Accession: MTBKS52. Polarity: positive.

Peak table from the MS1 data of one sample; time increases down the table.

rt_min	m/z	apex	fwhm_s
3.90	1182.242	3.2e1	3
3.90	169.049	2.0e1	3
3.90	1739.483	1.8e1	4
3.91	1175.323	7.5e1	3
3.91	1228.255	3.6e1	4
3.91	896.155	1.8e1	3
3.91	339.109	1.6e1	6
3.92	209.158	7.3e1	3
3.92	1134.319	1.9e1	2
3.92	209.154	8.4e1	3
3.92	627.171	7.0e1	4
3.92	613.752	5.2e1	2
3.93	633.146	4.5e1	3
3.94	667.096	4.8e1	5
3.95	787.216	7.7e1	4
3.95	130.968	3.1e1	5
3.97	640.280	6.5e1	2
3.97	177.054	3.4e1	3
3.98	583.175	2.9e1	5
3.98	186.964	2.1e1	3
3.99	141.964	4.8e1	10
3.99	128.956	3.8e1	9
4.00	141.960	3.9e1	13
4.00	632.312	3.3e1	4
4.02	191.146	6.3e1	3
4.02	111.022	2.1e1	10
4.03	357.122	3.3e1	3
4.03	155.073	3.0e1	3
4.03	158.964	6.4e1	12
4.03	272.118	5.9e1	3
4.03	660.823	5.3e1	4
4.03	388.054	3.8e1	2
4.05	452.232	5.9e1	3
4.05	433.125	5.2e1	3
4.05	618.074	4.9e1	3
4.05	1183.241	3.3e1	2
4.05	664.074	3.2e1	3
4.07	956.146	8.8e1	2
4.07	596.180	2.6e1	4
4.08	340.628	2.1e1	3
4.09	434.026	8.6e1	3
4.09	293.070	7.6e1	3
4.09	733.070	4.8e1	2
4.09	377.029	1.8e1	4
4.10	465.113	1.8e1	3
4.10	431.256	1.8e1	4
4.11	610.271	6.7e1	11
4.11	322.180	6.4e1	3
4.11	592.267	2.5e1	6
4.12	151.043	6.6e1	3
4.12	843.111	1.7e1	3
4.13	186.955	1.7e1	4
4.13	594.146	1.6e1	3
4.13	111.019	2.3e1	5
4.14	957.161	2.4e1	3
4.15	619.076	5.4e1	2
4.15	603.114	4.2e1	5
4.15	330.557	2.7e1	4
4.16	592.122	7.0e1	4
4.16	587.146	6.2e1	6
4.16	593.135	4.2e1	4
4.16	1151.303	3.6e1	4
4.16	1185.226	3.5e1	3
4.16	568.319	3.5e1	3
4.17	565.519	2.7e1	2
4.17	570.372	2.0e1	3
4.19	700.384	2.3e1	3
4.19	181.052	7.8e1	3
4.20	177.114	3.2e1	5
4.22	493.138	3.3e1	3
4.23	757.235	8.0e1	4
4.23	128.952	3.2e1	7
4.23	330.245	3.2e1	3
4.24	186.964	2.7e1	5
4.24	111.022	2.2e1	3
4.26	237.193	7.5e1	4
4.27	650.088	5.0e1	4
4.27	633.140	3.3e1	5
4.28	449.116	7.7e1	3
4.28	651.095	4.7e1	3
4.29	596.722	8.1e1	3
4.29	1189.350	7.7e1	4
4.29	1836.429	5.8e1	2
4.29	1211.320	4.8e1	4
4.29	566.174	4.4e1	4
4.29	1247.279	2.5e1	3
4.29	738.089	2.4e1	3
4.29	1786.508	1.9e1	2
4.30	633.129	4.8e1	3
4.30	1213.292	2.3e1	3
4.30	646.098	2.1e1	5
4.30	1227.308	1.6e1	4
4.30	617.155	6.1e1	6
4.31	151.041	1.6e1	8
4.32	577.165	7.4e1	4
4.32	787.234	3.3e1	3
4.32	918.394	1.7e1	5
4.32	155.005	1.6e1	5
4.34	449.108	1.8e1	5
4.35	593.155	7.3e1	5
